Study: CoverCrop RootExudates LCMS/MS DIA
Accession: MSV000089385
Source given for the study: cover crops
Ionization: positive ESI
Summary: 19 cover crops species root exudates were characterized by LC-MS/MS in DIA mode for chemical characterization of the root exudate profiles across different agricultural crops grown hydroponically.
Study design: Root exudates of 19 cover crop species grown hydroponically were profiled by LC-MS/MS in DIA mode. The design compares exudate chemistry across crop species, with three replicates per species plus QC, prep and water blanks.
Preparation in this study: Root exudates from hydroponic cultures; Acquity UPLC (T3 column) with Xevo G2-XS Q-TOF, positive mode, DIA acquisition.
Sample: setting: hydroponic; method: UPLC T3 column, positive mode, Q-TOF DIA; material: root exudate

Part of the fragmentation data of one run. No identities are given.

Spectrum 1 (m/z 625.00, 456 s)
m/e	int
610.1603	0.17
609.1582	0.64
569.1977	0.17
440.2660	0.13
431.2622	0.13
418.2527	0.17
413.1234	0.38
355.0811	0.15
323.1830	0.62
312.2689	0.44
302.2835	0.26
301.2718	0.21
300.2687	1.00
299.2003	0.13
298.2531	0.28
288.2681	0.25
286.2530	0.24
268.2061	0.14
265.1071	0.29
256.2060	0.13
229.0484	0.16
207.0653	0.42
149.0240	0.36
145.1008	0.28
135.0809	0.16
133.0867	0.15
112.1123	0.51
91.0546	0.15

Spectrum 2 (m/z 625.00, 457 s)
m/e	int
610.1634	0.16
609.1577	0.60
569.1985	0.22
479.2979	0.25
440.2648	0.16
431.2590	0.16
418.2536	0.16
413.1233	0.34
355.0830	0.15
323.1833	0.50
312.2685	0.44
302.2835	0.23
301.2719	0.20
300.2688	1.00
299.2008	0.23
298.2535	0.28
288.2689	0.27
286.2534	0.26
268.2057	0.14
265.1072	0.34
256.2065	0.16
229.0482	0.17
207.0659	0.48
149.0239	0.37
145.1009	0.39
135.0811	0.19
112.1121	0.54
91.0545	0.18

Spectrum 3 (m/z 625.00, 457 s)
m/e	int
609.1584	0.57
597.3753	0.26
569.2003	0.37
479.2970	0.39
440.3608	0.22
440.2666	0.20
439.3565	0.72
421.3458	0.25
418.2526	0.20
413.1231	0.35
351.2037	0.33
323.1821	0.33
312.2688	0.55
302.2837	0.19
301.2721	0.19
300.2685	1.00
299.2012	0.29
298.2530	0.35
288.2680	0.30
286.2534	0.32
265.1075	0.48
207.0652	0.55
149.0239	0.44
145.1011	0.51
135.0809	0.29
133.0874	0.25
112.1123	0.66
91.0545	0.26

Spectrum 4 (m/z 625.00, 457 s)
m/e	int
615.3877	0.13
611.3044	0.16
609.1580	0.20
598.3818	0.13
597.3778	0.33
569.1980	0.21
479.2968	0.18
440.3601	0.32
440.2665	0.10
439.3565	1.00
422.3502	0.12
421.3456	0.38
413.1235	0.14
351.2028	0.27
312.2691	0.29
300.2684	0.48
299.2009	0.10
298.2532	0.18
288.2676	0.15
286.2529	0.15
265.1079	0.25
207.0659	0.27
149.0234	0.22
145.1008	0.21
135.0805	0.17
133.0876	0.11
112.1122	0.35
91.0546	0.14

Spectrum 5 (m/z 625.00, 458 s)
m/e	int
615.3883	0.12
612.3080	0.07
611.3036	0.23
611.1746	0.09
598.3824	0.12
597.3773	0.30
569.1978	0.13
440.3598	0.31
439.3568	1.00
435.2721	0.07
422.3495	0.11
421.3458	0.37
413.1237	0.07
351.2037	0.20
312.2685	0.15
300.2685	0.26
298.2525	0.10
288.2689	0.08
286.2532	0.08
265.1079	0.16
207.0665	0.16
149.0237	0.11
145.1004	0.08
135.0804	0.15
133.0874	0.07
124.0766	0.07
112.1123	0.21
91.0545	0.08

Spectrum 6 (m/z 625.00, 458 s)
m/e	int
615.3887	0.13
612.3062	0.10
611.3036	0.34
611.1752	0.06
598.3820	0.11
597.3775	0.31
569.1990	0.10
457.3672	0.06
440.3603	0.31
439.3567	1.00
422.3492	0.11
421.3461	0.36
351.2037	0.16
322.1783	0.09
314.2837	0.07
312.2690	0.12
300.2685	0.22
298.2527	0.09
288.2684	0.07
286.2529	0.06
265.1075	0.14
207.0656	0.14
149.0236	0.11
135.0807	0.19
133.0883	0.07
124.0766	0.12
112.1125	0.20
91.0544	0.07

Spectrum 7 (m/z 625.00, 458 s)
m/e	int
615.3884	0.12
612.3071	0.14
611.3033	0.49
598.3815	0.11
597.3777	0.31
569.1976	0.09
440.3598	0.31
439.3568	1.00
435.2370	0.12
422.3492	0.11
421.3462	0.37
351.2033	0.14
322.1774	0.17
314.2837	0.08
312.2686	0.12
300.2686	0.25
298.2522	0.09
288.2684	0.09
286.2531	0.08
265.1082	0.15
207.0659	0.15
206.1539	0.08
149.0239	0.13
135.0808	0.30
133.0878	0.08
124.0762	0.21
112.1125	0.27
107.0498	0.08

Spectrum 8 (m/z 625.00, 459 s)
m/e	int
615.3880	0.12
612.3074	0.22
611.3034	0.72
611.1749	0.11
598.3820	0.12
597.3781	0.32
569.1983	0.13
440.3599	0.29
439.3566	1.00
435.2406	0.29
421.3458	0.35
351.2018	0.13
322.1779	0.32
314.2840	0.12
312.2690	0.22
300.2685	0.42
298.2527	0.16
288.2687	0.18
286.2525	0.13
266.1909	0.12
265.1076	0.24
207.0656	0.30
206.1546	0.15
149.0238	0.26
135.0807	0.52
124.0759	0.39
112.1123	0.46
107.0493	0.12

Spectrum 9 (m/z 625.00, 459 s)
m/e	int
612.3080	0.30
611.3035	0.96
611.1752	0.23
601.1321	0.22
597.3766	0.30
569.1984	0.28
440.3590	0.30
439.3567	1.00
435.2373	0.45
421.3464	0.34
413.1227	0.28
335.2185	0.22
322.1778	0.50
312.2682	0.36
300.2688	0.87
298.2530	0.33
288.2687	0.38
286.2534	0.24
266.1906	0.23
265.1080	0.45
229.0488	0.36
207.0656	0.67
206.1539	0.24
149.0237	0.58
135.0806	0.83
133.0872	0.21
124.0759	0.52
112.1122	0.75

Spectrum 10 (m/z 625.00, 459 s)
m/e	int
611.3034	0.65
611.1738	0.28
601.1311	0.43
569.1971	0.31
536.3195	0.31
462.2785	0.22
440.2646	0.25
439.3567	0.47
435.2360	0.37
413.1227	0.42
335.2189	0.38
322.1783	0.42
312.2686	0.48
302.2832	0.26
301.2719	0.20
300.2682	1.00
298.2525	0.33
288.2680	0.42
286.2527	0.27
266.1915	0.26
265.1077	0.46
229.0491	0.66
207.0654	0.88
149.0234	0.70
135.0806	0.63
133.0878	0.24
124.0761	0.41
112.1124	0.81

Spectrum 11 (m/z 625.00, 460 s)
m/e	int
611.3070	0.21
611.1757	0.19
601.1348	0.45
536.3215	0.31
479.3001	0.19
462.2827	0.23
440.2666	0.21
413.1252	0.45
335.2202	0.43
312.2698	0.36
302.2848	0.24
300.2694	0.96
298.2543	0.28
288.2693	0.36
286.2558	0.23
265.1092	0.37
229.0489	0.63
207.0657	0.82
152.1081	0.24
149.0235	0.53
135.0813	0.42
133.0868	0.25
112.1126	1.00
100.1127	0.21
91.0542	0.27
89.0601	0.26
83.0860	0.22
81.0701	0.19

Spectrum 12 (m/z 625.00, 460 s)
m/e	int
611.1743	0.21
602.1350	0.20
601.1315	0.65
569.1948	0.21
536.3192	0.41
479.2979	0.24
465.1158	0.66
462.2803	0.24
440.2668	0.19
413.1234	0.50
335.2187	0.35
317.1005	0.20
312.2685	0.42
302.2833	0.25
301.2712	0.21
300.2687	1.00
298.2527	0.28
288.2684	0.36
286.2532	0.22
268.2061	0.21
265.1076	0.37
229.0495	0.83
207.0657	0.93
152.1076	0.24
149.0237	0.69
135.0805	0.28
133.0879	0.24
112.1124	0.69

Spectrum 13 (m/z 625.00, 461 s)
m/e	int
602.1354	0.14
601.1313	0.47
569.1971	0.16
536.3190	0.19
484.2910	0.13
479.2991	0.14
466.1189	0.22
465.1156	1.00
462.2797	0.14
413.1235	0.35
397.1875	0.14
335.2189	0.15
317.0998	0.31
314.2839	0.19
312.2688	0.28
302.2833	0.13
301.2716	0.14
300.2692	0.68
298.2531	0.15
288.2692	0.24
286.2542	0.14
268.2057	0.13
265.1079	0.24
229.0490	0.55
207.0656	0.63
149.0237	0.51
135.0808	0.14
112.1123	0.50

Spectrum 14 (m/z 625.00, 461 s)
m/e	int
601.1321	0.28
569.1981	0.14
484.2926	0.08
466.1191	0.23
465.1156	1.00
462.2808	0.11
440.2661	0.09
413.1239	0.23
411.3570	0.08
397.1855	0.09
387.2324	0.10
375.2180	0.08
355.0826	0.08
317.1002	0.31
314.2849	0.18
312.2683	0.17
300.2682	0.40
298.2527	0.12
288.2686	0.17
286.2527	0.08
268.2054	0.09
265.1072	0.16
229.0496	0.34
207.0657	0.40
149.0237	0.35
135.0807	0.08
133.0868	0.09
112.1123	0.34

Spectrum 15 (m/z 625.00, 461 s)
m/e	int
601.1320	0.18
569.1996	0.17
523.3235	0.09
484.2919	0.09
466.1191	0.23
465.1155	1.00
462.2811	0.09
435.2375	0.10
413.1230	0.22
399.1994	0.12
387.2358	0.10
329.1370	0.17
317.0995	0.31
314.2838	0.19
312.2692	0.16
300.2686	0.35
298.2529	0.10
288.2685	0.15
286.2535	0.08
268.2062	0.08
265.1077	0.13
229.0506	0.26
207.0659	0.35
149.0236	0.34
135.0814	0.09
115.0545	0.09
112.1124	0.34
105.0341	0.10

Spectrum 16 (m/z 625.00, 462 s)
m/e	int
601.1324	0.14
569.1997	0.25
523.3236	0.13
466.1191	0.24
465.1157	1.00
462.2808	0.12
437.2297	0.15
435.2358	0.34
413.1233	0.24
399.2006	0.28
387.2351	0.11
372.2440	0.12
330.1396	0.12
329.1363	0.65
317.0999	0.30
314.2842	0.20
312.2690	0.22
300.2685	0.45
298.2529	0.14
288.2691	0.20
265.1075	0.19
229.0502	0.27
207.0657	0.39
149.0237	0.37
115.0546	0.21
112.1125	0.41
105.0341	0.24
91.0548	0.12

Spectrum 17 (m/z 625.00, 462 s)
m/e	int
569.1989	0.12
465.1154	0.37
437.2306	0.12
436.2395	0.09
435.2359	0.45
413.1234	0.15
399.1990	0.24
372.2430	0.28
330.1393	0.18
329.1363	1.00
323.1471	0.12
317.0997	0.10
314.2844	0.10
312.2684	0.14
300.2687	0.29
298.2527	0.09
288.2678	0.13
265.1074	0.11
229.0500	0.15
207.0653	0.23
149.0236	0.22
141.0695	0.09
128.0622	0.10
115.0544	0.18
112.1122	0.26
105.0336	0.29
91.0544	0.09
77.0390	0.09

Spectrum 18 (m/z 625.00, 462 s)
m/e	int
465.1158	0.09
437.2314	0.07
436.2400	0.09
435.2358	0.39
413.1231	0.08
399.1995	0.16
395.2430	0.08
373.2463	0.12
372.2435	0.43
330.1393	0.18
329.1358	1.00
323.1463	0.19
312.2684	0.09
300.2682	0.18
288.2686	0.08
265.1078	0.07
229.0506	0.11
207.0656	0.16
154.0772	0.07
153.0695	0.07
149.0237	0.12
141.0702	0.09
128.0623	0.09
115.0544	0.15
112.1125	0.17
105.0338	0.26
91.0542	0.07
77.0389	0.09

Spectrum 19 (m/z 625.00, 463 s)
m/e	int
436.2388	0.07
435.2358	0.30
413.1222	0.06
399.1994	0.10
395.2405	0.06
373.2466	0.14
372.2434	0.50
342.1674	0.06
330.1395	0.18
329.1361	1.00
323.1464	0.32
312.2684	0.07
300.2686	0.15
288.2682	0.06
265.1078	0.06
229.0504	0.08
207.0654	0.12
154.0769	0.07
153.0699	0.08
152.0619	0.07
149.0234	0.09
141.0700	0.09
128.0623	0.10
115.0547	0.14
112.1124	0.12
105.0339	0.26
91.0545	0.07
77.0389	0.09

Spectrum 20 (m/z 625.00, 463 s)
m/e	int
435.2370	0.22
399.1992	0.06
373.2465	0.13
372.2436	0.47
342.1688	0.06
330.1398	0.18
329.1364	1.00
324.1505	0.08
323.1467	0.51
312.2682	0.07
300.2690	0.14
288.2691	0.05
265.1077	0.07
229.0498	0.06
207.0657	0.11
173.0565	0.05
169.1013	0.06
154.0772	0.09
153.0698	0.09
152.0627	0.08
149.0236	0.08
141.0703	0.11
128.0624	0.10
115.0548	0.13
112.1125	0.11
105.0339	0.23
91.0544	0.07
77.0390	0.08

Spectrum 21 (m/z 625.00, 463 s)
m/e	int
615.2797	0.10
435.2384	0.15
398.2414	0.07
373.2468	0.11
372.2435	0.39
330.1400	0.17
329.1365	1.00
324.1505	0.13
323.1468	0.79
314.2840	0.08
312.2687	0.08
300.2691	0.17
265.1074	0.08
229.0506	0.07
207.0656	0.12
203.0825	0.09
169.1010	0.07
154.0772	0.10
153.0696	0.11
152.0619	0.09
149.0233	0.09
141.0703	0.12
128.0624	0.12
115.0544	0.15
112.1123	0.12
105.0338	0.25
91.0546	0.09
77.0388	0.09

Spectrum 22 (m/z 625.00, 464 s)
m/e	int
615.2791	0.16
399.1991	0.10
398.2415	0.10
372.2430	0.26
330.1399	0.15
329.1363	0.92
324.1507	0.16
323.1467	1.00
314.2837	0.11
312.2682	0.09
302.2843	0.09
300.2690	0.20
288.2689	0.08
265.1070	0.10
207.0656	0.15
203.0818	0.12
154.0769	0.10
153.0698	0.12
152.0622	0.09
149.0234	0.10
146.0600	0.10
141.0701	0.14
128.0624	0.12
115.0545	0.15
112.1125	0.15
105.0339	0.25
91.0544	0.11
77.0388	0.10

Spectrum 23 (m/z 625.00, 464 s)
m/e	int
615.2789	0.15
435.2602	0.10
399.2000	0.16
398.2409	0.09
372.2436	0.13
330.1392	0.12
329.1361	0.74
324.1500	0.16
323.1465	1.00
314.2840	0.15
312.2686	0.11
302.2841	0.12
300.2691	0.22
288.2691	0.09
265.1078	0.11
207.0660	0.16
203.0822	0.12
154.0770	0.10
153.0698	0.10
149.0239	0.11
146.0607	0.09
141.0699	0.11
128.0623	0.11
115.0547	0.14
112.1124	0.17
105.0339	0.21
91.0546	0.11
77.0388	0.09

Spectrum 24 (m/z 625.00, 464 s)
m/e	int
615.2789	0.15
569.1996	0.21
536.3192	0.11
435.2620	0.16
413.1225	0.10
399.1996	0.30
330.1394	0.10
329.1363	0.64
324.1498	0.15
323.1466	1.00
314.2839	0.16
312.2683	0.15
302.2839	0.13
300.2681	0.32
288.2685	0.12
265.1074	0.16
229.0537	0.09
207.0655	0.22
203.0822	0.11
149.0236	0.15
141.0700	0.12
135.0809	0.10
128.0619	0.11
115.0545	0.13
112.1123	0.21
105.0336	0.20
91.0544	0.11
77.0387	0.09

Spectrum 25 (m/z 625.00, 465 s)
m/e	int
617.1849	0.18
577.3549	0.14
570.2025	0.15
569.1990	0.54
536.3197	0.46
496.3273	0.15
435.2625	0.38
413.1243	0.18
399.1993	0.53
329.1368	0.65
324.1494	0.15
323.1473	1.00
314.2841	0.23
312.2687	0.28
302.2837	0.18
300.2687	0.53
288.2697	0.18
265.1073	0.28
252.1956	0.18
207.0655	0.37
152.1075	0.29
149.0236	0.27
141.0700	0.15
135.0807	0.16
115.0547	0.18
112.1124	0.39
105.0338	0.20
91.0546	0.15

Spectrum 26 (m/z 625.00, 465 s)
m/e	int
617.1851	0.33
583.2383	0.23
577.3542	0.22
570.2026	0.26
569.1995	1.00
537.3207	0.28
536.3187	0.85
496.3265	0.32
435.2625	0.56
413.1229	0.23
399.1988	0.67
329.1364	0.45
323.1466	0.62
314.2844	0.26
312.2689	0.44
302.2843	0.18
300.2686	0.74
298.2527	0.19
288.2680	0.26
265.1077	0.44
252.1953	0.35
207.0657	0.59
152.1071	0.50
149.0236	0.40
135.0808	0.23
115.0545	0.19
112.1123	0.57
91.0542	0.20

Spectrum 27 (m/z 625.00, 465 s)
m/e	int
617.1844	0.40
583.2375	0.30
577.3556	0.21
570.2027	0.28
569.1997	1.00
537.3220	0.25
536.3185	0.74
496.3266	0.26
435.2636	0.44
413.1248	0.19
399.1998	0.45
345.2034	0.18
329.1363	0.19
324.2138	0.30
323.1465	0.26
314.2843	0.23
312.2691	0.47
300.2690	0.71
298.2532	0.18
288.2683	0.23
265.1078	0.43
252.1949	0.24
207.0659	0.55
152.1073	0.41
149.0235	0.39
135.0810	0.22
133.0870	0.17
112.1122	0.53

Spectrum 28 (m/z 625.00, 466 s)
m/e	int
617.1834	0.42
583.2368	0.37
577.3558	0.25
570.2026	0.28
569.1987	1.00
537.3245	0.18
536.3182	0.54
435.2664	0.38
431.2591	0.18
413.1235	0.18
399.1984	0.36
359.1967	0.23
324.2142	0.49
314.2840	0.24
313.1416	0.23
312.2684	0.52
302.2849	0.21
300.2687	0.77
288.2691	0.26
268.2643	0.20
265.1078	0.46
252.1954	0.19
207.0654	0.58
152.1076	0.26
149.0235	0.41
135.0809	0.25
112.1122	0.60
91.0545	0.20

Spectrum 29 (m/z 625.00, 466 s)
m/e	int
617.1839	0.48
583.2371	0.45
577.3538	0.31
570.2011	0.23
569.1989	1.00
536.3200	0.30
435.2675	0.28
431.2596	0.28
412.1737	0.23
399.1998	0.30
359.1963	0.26
324.2146	0.60
323.1473	0.22
314.2844	0.26
313.1413	0.23
312.2683	0.59
302.2832	0.20
300.2686	0.86
298.2535	0.23
288.2680	0.27
268.2637	0.35
265.1078	0.55
207.0658	0.63
149.0235	0.48
135.0809	0.27
115.0546	0.20
112.1124	0.65
91.0546	0.21

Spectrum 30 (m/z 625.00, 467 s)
m/e	int
617.1848	0.56
583.2368	0.42
577.3564	0.39
569.1988	0.85
435.2686	0.25
431.2615	0.34
423.2011	0.42
412.1732	0.40
399.1992	0.27
380.1466	0.33
359.1957	0.29
324.2145	0.46
323.1471	0.54
317.2955	0.43
314.2849	0.32
313.1422	0.28
312.2686	0.62
302.2970	0.70
300.2686	1.00
298.2535	0.26
288.2682	0.35
268.2637	0.42
265.1077	0.59
207.0654	0.71
149.0240	0.59
135.0800	0.34
115.0546	0.25
112.1123	0.77

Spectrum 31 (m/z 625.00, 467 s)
m/e	int
617.1838	0.52
583.2381	0.34
577.3546	0.38
569.1982	0.60
467.2621	0.28
431.2605	0.26
423.2001	0.94
412.1738	0.38
380.1470	0.30
323.1469	0.93
317.2957	0.66
314.2841	0.29
313.1418	0.23
312.2689	0.60
302.3023	0.86
300.2693	1.00
288.2692	0.30
268.2646	0.28
265.1078	0.57
247.0978	0.23
207.0655	0.64
194.1541	0.37
153.1389	0.31
149.0237	0.54
135.0815	0.38
115.0546	0.25
112.1124	0.75
91.0548	0.31

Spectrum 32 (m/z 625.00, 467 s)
m/e	int
617.1847	0.27
609.1569	0.18
577.3544	0.22
569.1980	0.34
467.2597	0.16
424.2037	0.20
423.1992	1.00
412.1729	0.16
329.1370	0.18
324.1501	0.16
323.1465	0.89
317.2954	0.39
314.2846	0.18
312.2684	0.32
302.3023	0.54
300.2687	0.56
288.2690	0.20
265.1079	0.36
215.0912	0.15
207.0659	0.40
194.1540	0.32
166.1592	0.17
153.1382	0.19
149.0237	0.34
135.0808	0.23
115.0544	0.19
112.1123	0.44
91.0547	0.21

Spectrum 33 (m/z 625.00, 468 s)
m/e	int
617.1840	0.20
609.1581	0.29
577.3547	0.19
569.1953	0.26
467.2607	0.13
424.2029	0.20
423.1991	1.00
413.1229	0.13
329.1368	0.25
324.1501	0.15
323.1468	0.90
317.2955	0.23
314.2834	0.14
312.2681	0.26
302.3016	0.31
300.2687	0.42
288.2686	0.13
265.1077	0.31
215.0910	0.14
207.0658	0.35
194.1545	0.23
189.0558	0.12
166.1594	0.13
149.0236	0.34
135.0809	0.17
115.0548	0.15
112.1123	0.36
91.0544	0.15

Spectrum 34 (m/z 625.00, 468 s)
m/e	int
617.1845	0.16
609.1576	0.47
577.3545	0.20
569.1905	0.35
539.2095	0.20
467.2614	0.14
453.1162	0.14
424.2031	0.20
423.1996	1.00
413.1230	0.18
355.0819	0.15
329.1367	0.38
324.1500	0.14
323.1468	0.91
312.2690	0.28
302.2978	0.24
300.2691	0.46
288.2691	0.16
265.1077	0.39
215.0917	0.16
207.0655	0.40
194.1543	0.16
189.0552	0.13
149.0236	0.40
135.0809	0.16
115.0549	0.17
112.1123	0.35
91.0549	0.18

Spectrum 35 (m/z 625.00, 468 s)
m/e	int
610.1616	0.24
609.1575	0.84
601.1324	0.25
577.3559	0.29
569.1895	0.63
539.2091	0.59
467.2611	0.21
453.1153	0.24
424.2026	0.20
423.1998	1.00
413.1237	0.34
405.3467	0.26
355.0818	0.29
329.1366	0.55
323.1468	0.96
314.2837	0.20
312.2690	0.39
300.2686	0.64
288.2691	0.23
265.1074	0.61
215.0914	0.27
207.0658	0.69
189.0554	0.27
149.0237	0.65
135.0808	0.21
115.0544	0.21
112.1122	0.46
91.0543	0.22

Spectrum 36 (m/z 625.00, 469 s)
m/e	int
610.1609	0.27
609.1577	0.97
601.1315	0.35
577.3555	0.31
569.1882	0.73
540.2136	0.24
539.2098	1.00
453.1152	0.29
423.2011	0.64
413.1235	0.43
405.3473	0.34
367.1370	0.26
355.0810	0.35
329.1367	0.55
323.1473	0.73
312.2687	0.41
300.2689	0.64
297.0404	0.24
281.1002	0.28
265.1079	0.73
215.0913	0.34
207.0654	0.77
189.0551	0.29
149.0236	0.76
135.0808	0.23
115.0549	0.23
112.1125	0.50
91.0547	0.23

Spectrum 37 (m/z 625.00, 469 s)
m/e	int
610.1608	0.25
609.1577	0.92
601.1313	0.40
577.3549	0.33
569.1896	0.78
540.2133	0.25
539.2092	1.00
453.1154	0.37
423.2012	0.30
413.1229	0.45
405.3471	0.45
367.1365	0.25
355.0806	0.36
329.1360	0.33
323.1465	0.38
314.2838	0.22
312.2690	0.40
300.2685	0.64
297.0394	0.24
289.1144	0.24
281.0996	0.27
265.1076	0.79
215.0914	0.40
207.0654	0.79
189.0551	0.27
149.0238	0.76
135.0805	0.24
112.1122	0.48

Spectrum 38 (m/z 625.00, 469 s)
m/e	int
610.1616	0.30
609.1573	1.00
601.1320	0.49
577.3554	0.38
569.1904	0.87
540.2136	0.22
539.2099	0.93
453.1149	0.43
413.1232	0.52
405.3476	0.57
367.1364	0.23
355.0809	0.42
323.2679	0.23
314.2833	0.28
312.2686	0.46
302.2838	0.23
300.2688	0.77
297.0393	0.24
289.1152	0.27
288.2684	0.24
281.1005	0.26
265.1070	0.95
215.0913	0.50
207.0657	1.00
189.0548	0.32
149.0235	0.96
135.0807	0.29
112.1126	0.58

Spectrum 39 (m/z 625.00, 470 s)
m/e	int
610.1605	0.26
609.1572	1.00
601.1307	0.39
577.3527	0.31
569.1889	0.70
563.3737	0.22
539.2097	0.45
453.1143	0.37
413.1229	0.43
405.3472	0.42
367.2086	0.28
355.0812	0.34
314.2837	0.30
312.2683	0.37
302.2840	0.26
300.2687	0.65
297.0397	0.20
289.1147	0.23
288.2687	0.19
268.2640	0.21
265.1069	0.85
215.0916	0.45
207.0655	0.87
189.0549	0.26
149.0234	0.80
135.0803	0.27
112.1123	0.48
91.0544	0.16

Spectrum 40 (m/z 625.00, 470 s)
m/e	int
610.1606	0.30
609.1578	1.00
601.1320	0.23
597.3250	0.18
577.3549	0.28
569.1846	0.61
563.3753	0.23
539.2097	0.17
453.1148	0.30
435.2367	0.17
413.1227	0.34
405.3481	0.23
367.2089	0.26
355.0813	0.27
314.2842	0.33
312.2692	0.35
302.2848	0.28
300.2685	0.51
288.2691	0.17
268.2635	0.21
265.1072	0.76
215.0917	0.37
207.0654	0.73
189.0550	0.23
157.0507	0.16
149.0237	0.71
135.0811	0.24
112.1122	0.39

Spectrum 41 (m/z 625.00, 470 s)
m/e	int
610.1605	0.30
609.1576	1.00
597.3232	0.27
577.3551	0.24
575.2569	0.20
569.1863	0.58
563.3750	0.24
471.1649	0.13
453.1162	0.21
435.2379	0.21
413.1234	0.28
367.2095	0.17
355.0813	0.22
314.2841	0.36
312.2686	0.32
302.2846	0.29
300.2688	0.45
297.0398	0.13
288.2683	0.13
268.2637	0.16
265.1074	0.69
215.0916	0.30
207.0660	0.66
189.0555	0.20
157.0509	0.15
149.0240	0.65
135.0810	0.16
112.1124	0.35

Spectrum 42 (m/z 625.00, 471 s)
m/e	int
610.1610	0.31
609.1576	1.00
597.3245	0.30
577.3550	0.21
575.2582	0.18
570.1964	0.15
569.1877	0.59
563.3755	0.25
475.2863	0.13
453.1167	0.16
435.2375	0.16
413.1240	0.26
355.0816	0.20
329.1362	0.15
314.2842	0.35
312.2685	0.28
302.2840	0.28
300.2686	0.40
288.2687	0.14
265.1076	0.63
215.0915	0.25
207.0656	0.63
189.0547	0.16
157.0507	0.13
149.0236	0.61
135.0807	0.13
112.1127	0.32
91.0545	0.13

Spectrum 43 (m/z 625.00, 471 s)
m/e	int
610.1612	0.29
609.1571	1.00
597.3237	0.23
577.3563	0.18
575.2569	0.11
570.1966	0.14
569.1913	0.58
563.3753	0.28
475.2851	0.13
453.1174	0.12
413.1234	0.25
355.0814	0.18
329.1370	0.26
314.2840	0.30
312.2692	0.26
302.2841	0.25
300.2687	0.36
295.1247	0.10
288.2698	0.14
265.1075	0.53
229.0478	0.14
215.0918	0.20
207.0655	0.56
189.0561	0.14
149.0233	0.52
128.0624	0.11
115.0545	0.13
112.1125	0.30

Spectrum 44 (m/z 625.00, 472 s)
m/e	int
610.1607	0.30
609.1573	1.00
597.3232	0.15
577.3552	0.17
570.2018	0.12
569.1931	0.60
563.3755	0.32
511.2864	0.12
413.1228	0.28
355.0818	0.19
329.1361	0.41
314.2836	0.28
312.2690	0.27
302.2838	0.23
300.2685	0.34
295.1221	0.12
288.2682	0.13
265.1074	0.50
229.0475	0.16
215.0917	0.19
207.0653	0.58
189.0550	0.15
155.0854	0.14
149.0234	0.52
129.0686	0.11
128.0619	0.13
115.0545	0.14
112.1122	0.27

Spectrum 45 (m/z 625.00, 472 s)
m/e	int
610.1616	0.28
609.1582	1.00
577.3575	0.16
570.1984	0.15
569.1948	0.56
563.3762	0.39
511.2888	0.12
413.1232	0.31
355.0819	0.16
329.1365	0.48
323.1468	0.13
314.2845	0.28
312.2687	0.25
302.2841	0.20
300.2687	0.31
288.2694	0.13
265.1074	0.44
230.0972	0.15
229.0476	0.16
215.0918	0.15
207.0654	0.53
189.0557	0.13
155.0853	0.15
153.0702	0.12
149.0234	0.48
128.0622	0.14
115.0544	0.15
112.1127	0.27

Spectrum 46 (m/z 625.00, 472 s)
m/e	int
610.1606	0.30
609.1572	1.00
577.3560	0.14
570.1986	0.14
569.1947	0.52
564.3796	0.12
563.3761	0.46
511.2879	0.14
413.1229	0.30
355.0819	0.15
329.1363	0.41
323.1470	0.24
314.2843	0.24
312.2689	0.21
302.2842	0.19
300.2689	0.28
265.1075	0.39
230.0974	0.17
229.0477	0.18
215.0914	0.13
207.0656	0.50
189.0554	0.13
155.0856	0.13
153.0697	0.12
149.0236	0.43
128.0623	0.13
115.0543	0.13
112.1123	0.26

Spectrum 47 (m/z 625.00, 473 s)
m/e	int
610.1616	0.29
609.1577	1.00
577.3585	0.12
570.2000	0.15
569.1958	0.52
564.3791	0.14
563.3765	0.47
511.2869	0.12
413.1237	0.29
409.1834	0.11
355.0810	0.14
329.1370	0.27
323.1474	0.29
314.2845	0.22
312.2689	0.19
302.2843	0.20
300.2687	0.25
288.2691	0.10
265.1078	0.34
230.0974	0.12
229.0480	0.20
215.0918	0.11
207.0660	0.51
189.0558	0.11
155.0855	0.09
149.0240	0.37
115.0549	0.10
112.1125	0.26

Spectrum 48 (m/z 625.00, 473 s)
m/e	int
610.1624	0.30
609.1580	1.00
577.3552	0.09
570.2005	0.14
569.1970	0.54
564.3798	0.15
563.3764	0.53
511.2876	0.09
489.3032	0.08
413.1234	0.28
409.1828	0.28
401.1747	0.11
355.0820	0.14
329.1366	0.11
323.1469	0.26
314.2845	0.20
312.2691	0.16
302.2845	0.18
300.2691	0.20
297.0394	0.07
265.1076	0.32
229.0478	0.23
215.0908	0.09
207.0658	0.50
189.0557	0.09
149.0237	0.35
115.0549	0.08
112.1124	0.21

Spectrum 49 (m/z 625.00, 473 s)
m/e	int
610.1616	0.30
609.1577	1.00
577.3562	0.07
570.2018	0.15
569.1978	0.54
564.3799	0.16
563.3766	0.56
511.2878	0.07
489.3043	0.09
413.1233	0.25
410.1869	0.11
409.1823	0.55
401.1727	0.19
355.0814	0.12
331.1319	0.07
323.1472	0.21
314.2846	0.19
312.2690	0.14
302.2849	0.14
300.2686	0.18
297.0399	0.07
265.1074	0.31
229.0476	0.22
215.0908	0.08
207.0658	0.49
189.0562	0.09
149.0236	0.33
112.1124	0.18

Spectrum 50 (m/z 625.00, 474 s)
m/e	int
610.1603	0.27
609.1578	1.00
577.3562	0.07
570.2023	0.15
569.1984	0.60
564.3796	0.18
563.3766	0.67
489.3046	0.11
413.1233	0.27
410.1852	0.17
409.1821	0.90
401.1730	0.28
355.0812	0.12
331.1307	0.13
323.1477	0.15
314.2844	0.19
312.2688	0.13
302.2846	0.11
300.2690	0.18
265.1075	0.37
229.0471	0.22
215.0913	0.07
207.0655	0.50
203.1067	0.09
189.0558	0.09
175.0156	0.09
149.0237	0.34
112.1122	0.16

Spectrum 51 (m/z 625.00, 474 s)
m/e	int
610.1617	0.26
609.1576	0.85
570.2018	0.17
569.1989	0.60
564.3792	0.20
563.3762	0.73
489.3036	0.12
435.1051	0.07
413.1229	0.22
410.1855	0.18
409.1820	1.00
401.1728	0.26
355.0812	0.12
331.1312	0.18
323.1484	0.08
314.2847	0.17
312.2694	0.12
302.2848	0.08
300.2697	0.16
297.0404	0.07
265.1073	0.34
229.0472	0.21
207.0657	0.46
203.1068	0.08
189.0557	0.07
175.0159	0.10
149.0236	0.32
112.1125	0.16
